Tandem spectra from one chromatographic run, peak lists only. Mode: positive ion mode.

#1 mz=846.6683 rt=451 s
MZ:184.074 int:8 | MZ:661.611 int:100 |
MZ:788.615 int:85

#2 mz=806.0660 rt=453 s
MZ:157.108 int:2 | MZ:184.074 int:100 |
MZ:185.082 int:4 | MZ:390.264 int:3 |
MZ:391.279 int:5 | MZ:392.291 int:18 |
MZ:393.299 int:15 | MZ:394.302 int:3 |
MZ:413.304 int:34 | MZ:414.309 int:43 |
MZ:415.320 int:9 | MZ:466.320 int:4 |
MZ:536.300 int:4 | MZ:537.305 int:3 |
MZ:605.581 int:4 | MZ:608.594 int:8 |
MZ:620.600 int:25 | MZ:624.602 int:2 |
MZ:664.559 int:7 | MZ:664.581 int:16 |
MZ:665.602 int:15 | MZ:665.650 int:3 |
MZ:747.613 int:18 | MZ:788.614 int:9 |
MZ:789.618 int:3

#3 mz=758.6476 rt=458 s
MZ:184.073 int:10 | MZ:284.294 int:4 |
MZ:312.325 int:2 | MZ:560.577 int:3 |
MZ:578.586 int:56 | MZ:596.598 int:100 |
MZ:740.638 int:2 | MZ:758.643 int:88

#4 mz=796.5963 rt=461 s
MZ:250.252 int:2 | MZ:264.269 int:17 |
MZ:598.592 int:13 | MZ:600.612 int:2 |
MZ:616.603 int:44 | MZ:634.612 int:8 |
MZ:655.563 int:7 | MZ:778.655 int:100

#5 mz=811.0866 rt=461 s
MZ:184.073 int:5 | MZ:266.284 int:2 |
MZ:284.294 int:5 | MZ:612.607 int:4 |
MZ:627.530 int:2 | MZ:630.616 int:76 |
MZ:631.621 int:3 | MZ:648.628 int:100 |
MZ:649.634 int:5 | MZ:751.529 int:4 |
MZ:792.662 int:6

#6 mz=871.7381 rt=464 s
MZ:184.074 int:14 | MZ:685.615 int:2 |
MZ:686.614 int:22 | MZ:788.617 int:5 |
MZ:808.663 int:6 | MZ:813.682 int:100

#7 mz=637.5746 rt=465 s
MZ:337.275 int:11 | MZ:338.275 int:15 |
MZ:339.289 int:13 | MZ:340.293 int:14 |
MZ:601.515 int:2 | MZ:602.522 int:100 |
MZ:620.533 int:16

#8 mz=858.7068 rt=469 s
MZ:59.062 int:1 | MZ:59.070 int:1 |
MZ:184.076 int:6 | MZ:339.284 int:4 |
MZ:392.296 int:1 | MZ:602.584 int:2 |
MZ:659.598 int:7 | MZ:673.580 int:2 |
MZ:673.606 int:10 | MZ:673.642 int:6 |
MZ:782.629 int:3 | MZ:782.669 int:2 |
MZ:800.622 int:1 | MZ:800.650 int:4 |
MZ:800.684 int:1 | MZ:813.694 int:7 |
MZ:858.702 int:100

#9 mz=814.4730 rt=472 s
MZ:86.098 int:3 | MZ:125.001 int:7 |
MZ:184.074 int:100 | MZ:185.076 int:35 |
MZ:634.612 int:3 | MZ:652.624 int:4 |
MZ:796.676 int:24 | MZ:812.089 int:11

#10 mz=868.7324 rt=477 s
MZ:59.063 int:3 | MZ:184.073 int:1 |
MZ:264.268 int:3 | MZ:612.603 int:3 |
MZ:630.618 int:14 | MZ:648.630 int:2 |
MZ:792.672 int:32 | MZ:810.682 int:10 |
MZ:865.963 int:1 | MZ:868.733 int:100

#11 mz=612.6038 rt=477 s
MZ:264.269 int:14 | MZ:313.274 int:57 |
MZ:339.290 int:56 | MZ:577.517 int:100 |
MZ:595.532 int:10

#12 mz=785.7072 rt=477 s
MZ:264.268 int:15 | MZ:265.272 int:11 |
MZ:575.589 int:2 | MZ:586.589 int:3 |
MZ:587.593 int:13 | MZ:589.605 int:3 |
MZ:604.602 int:8 | MZ:605.605 int:44 |
MZ:623.614 int:7 | MZ:767.657 int:100

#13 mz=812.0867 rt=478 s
MZ:252.268 int:2 | MZ:264.269 int:22 |
MZ:265.272 int:15 | MZ:282.280 int:3 |
MZ:601.610 int:3 | MZ:612.606 int:3 |
MZ:613.610 int:19 | MZ:615.623 int:3 |
MZ:630.615 int:10 | MZ:631.620 int:56 |
MZ:632.626 int:2 | MZ:649.630 int:8 |
MZ:793.671 int:100 | MZ:794.674 int:6

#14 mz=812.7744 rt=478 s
MZ:184.073 int:3 | MZ:264.268 int:10 |
MZ:265.272 int:10 | MZ:266.276 int:3 |
MZ:613.608 int:4 | MZ:614.613 int:11 |
MZ:630.614 int:6 | MZ:631.621 int:12 |
MZ:632.625 int:42 | MZ:650.640 int:20 |
MZ:793.669 int:3 | MZ:794.675 int:100

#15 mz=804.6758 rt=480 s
MZ:184.074 int:6 | MZ:185.080 int:2 |
MZ:186.078 int:1 | MZ:313.275 int:1 |
MZ:385.273 int:1 | MZ:413.295 int:1 |
MZ:604.615 int:1 | MZ:605.548 int:1 |
MZ:606.600 int:1 | MZ:607.566 int:1 |
MZ:607.602 int:1 | MZ:619.584 int:1 |
MZ:622.614 int:2 | MZ:623.618 int:3 |
MZ:624.621 int:12 | MZ:625.628 int:3 |
MZ:640.610 int:1 | MZ:640.630 int:2 |
MZ:641.623 int:7 | MZ:642.628 int:21 |
MZ:661.613 int:1 | MZ:662.608 int:1 |
MZ:663.610 int:4 | MZ:689.635 int:1 |
MZ:746.607 int:7 | MZ:761.540 int:2 |
MZ:786.658 int:1 | MZ:787.689 int:3 |
MZ:804.665 int:100

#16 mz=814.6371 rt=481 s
MZ:184.073 int:45 | MZ:185.076 int:14 |
MZ:252.268 int:3 | MZ:264.269 int:12 |
MZ:604.603 int:8 | MZ:616.602 int:35 |
MZ:618.617 int:5 | MZ:634.613 int:48 |
MZ:652.634 int:10 | MZ:796.665 int:100 |
MZ:812.085 int:4

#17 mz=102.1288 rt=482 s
MZ:58.071 int:3 | MZ:60.047 int:100 |
MZ:60.084 int:17 | MZ:61.068 int:3 |
MZ:84.083 int:2 | MZ:102.128 int:68

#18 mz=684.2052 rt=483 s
MZ:147.064 int:1 | MZ:207.034 int:2 |
MZ:221.084 int:4 | MZ:266.996 int:2 |
MZ:281.051 int:3 | MZ:295.111 int:2 |
MZ:341.019 int:13 | MZ:355.069 int:10 |
MZ:400.983 int:2 | MZ:415.040 int:1 |
MZ:429.086 int:26 | MZ:429.121 int:1 |
MZ:445.128 int:1 | MZ:475.017 int:1 |
MZ:489.047 int:1 | MZ:651.137 int:1 |
MZ:684.202 int:100

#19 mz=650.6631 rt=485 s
MZ:266.284 int:5 | MZ:284.296 int:11 |
MZ:302.306 int:3 | MZ:614.620 int:7 |
MZ:632.633 int:100

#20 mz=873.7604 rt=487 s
MZ:184.074 int:15 | MZ:687.628 int:5 |
MZ:688.630 int:60 | MZ:815.699 int:100

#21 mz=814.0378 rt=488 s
MZ:125.000 int:4 | MZ:184.074 int:100 |
MZ:284.295 int:3 | MZ:615.626 int:2 |
MZ:632.633 int:10 | MZ:633.636 int:51 |
MZ:650.643 int:15 | MZ:651.647 int:86 |
MZ:795.677 int:14 | MZ:811.088 int:5

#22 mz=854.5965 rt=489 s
MZ:184.075 int:9 | MZ:264.270 int:4 |
MZ:292.300 int:5 | MZ:644.622 int:3 |
MZ:656.633 int:27 | MZ:658.650 int:3 |
MZ:674.641 int:52 | MZ:692.653 int:42 |
MZ:713.643 int:3 | MZ:795.529 int:23 |
MZ:836.693 int:100

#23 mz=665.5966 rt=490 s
MZ:270.219 int:2 | MZ:287.227 int:3 |
MZ:288.237 int:2 | MZ:289.243 int:3 |
MZ:337.275 int:12 | MZ:338.271 int:15 |
MZ:339.293 int:10 | MZ:340.289 int:11 |
MZ:341.299 int:3 | MZ:342.307 int:7 |
MZ:343.310 int:8 | MZ:344.311 int:3 |
MZ:363.285 int:5 | MZ:364.296 int:5 |
MZ:365.310 int:15 | MZ:366.314 int:11 |
MZ:367.319 int:16 | MZ:368.324 int:14 |
MZ:496.266 int:4 | MZ:497.270 int:5 |
MZ:550.479 int:3 | MZ:552.321 int:3 |
MZ:553.312 int:7 | MZ:553.348 int:3 |
MZ:609.393 int:2 | MZ:629.525 int:3 |
MZ:629.560 int:2 | MZ:629.614 int:2 |
MZ:630.552 int:100 | MZ:647.636 int:13 |
MZ:648.556 int:38 | MZ:648.622 int:4

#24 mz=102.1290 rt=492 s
MZ:58.069 int:3 | MZ:60.047 int:100 |
MZ:60.084 int:15 | MZ:84.081 int:2 |
MZ:102.129 int:61

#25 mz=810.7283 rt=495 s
MZ:252.269 int:9 | MZ:264.269 int:37 |
MZ:282.280 int:5 | MZ:366.373 int:3 |
MZ:384.384 int:8 | MZ:618.618 int:23 |
MZ:630.617 int:100 | MZ:632.633 int:28 |
MZ:648.628 int:53 | MZ:669.617 int:2 |
MZ:792.670 int:10 | MZ:808.093 int:6

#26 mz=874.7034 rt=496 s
MZ:184.073 int:9 | MZ:689.643 int:100 |
MZ:811.687 int:6 | MZ:816.650 int:100 |
MZ:829.696 int:3

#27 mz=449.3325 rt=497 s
MZ:59.064 int:100 | MZ:368.332 int:2 |
MZ:449.326 int:93

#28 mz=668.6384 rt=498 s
MZ:264.269 int:4 | MZ:265.271 int:7 |
MZ:266.282 int:4 | MZ:284.296 int:2 |
MZ:620.625 int:7 | MZ:631.616 int:2 |
MZ:632.628 int:16 | MZ:650.635 int:100 |
MZ:668.648 int:73

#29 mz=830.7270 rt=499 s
MZ:184.073 int:35 | MZ:264.268 int:6 |
MZ:265.271 int:5 | MZ:620.622 int:4 |
MZ:630.614 int:4 | MZ:631.618 int:8 |
MZ:632.624 int:23 | MZ:633.635 int:4 |
MZ:634.643 int:2 | MZ:648.629 int:4 |
MZ:649.631 int:10 | MZ:650.637 int:42 |
MZ:668.653 int:36 | MZ:795.689 int:5 |
MZ:811.686 int:3 | MZ:812.686 int:100 |
MZ:813.698 int:6

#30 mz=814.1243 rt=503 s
MZ:184.073 int:4 | MZ:252.268 int:3 |
MZ:264.268 int:24 | MZ:265.272 int:18 |
MZ:282.279 int:4 | MZ:283.283 int:2 |
MZ:603.626 int:4 | MZ:614.623 int:4 |
MZ:615.626 int:24 | MZ:617.641 int:4 |
MZ:632.633 int:14 | MZ:633.636 int:68 |
MZ:634.643 int:4 | MZ:651.648 int:10 |
MZ:795.688 int:100 | MZ:796.691 int:11

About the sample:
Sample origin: Mus musculus
This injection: material: sciatic nerve; time: 24 weeks of age; treatment: high-fat diet plus streptozotocin, diet reversed to control; strain: C57BL/6
Project: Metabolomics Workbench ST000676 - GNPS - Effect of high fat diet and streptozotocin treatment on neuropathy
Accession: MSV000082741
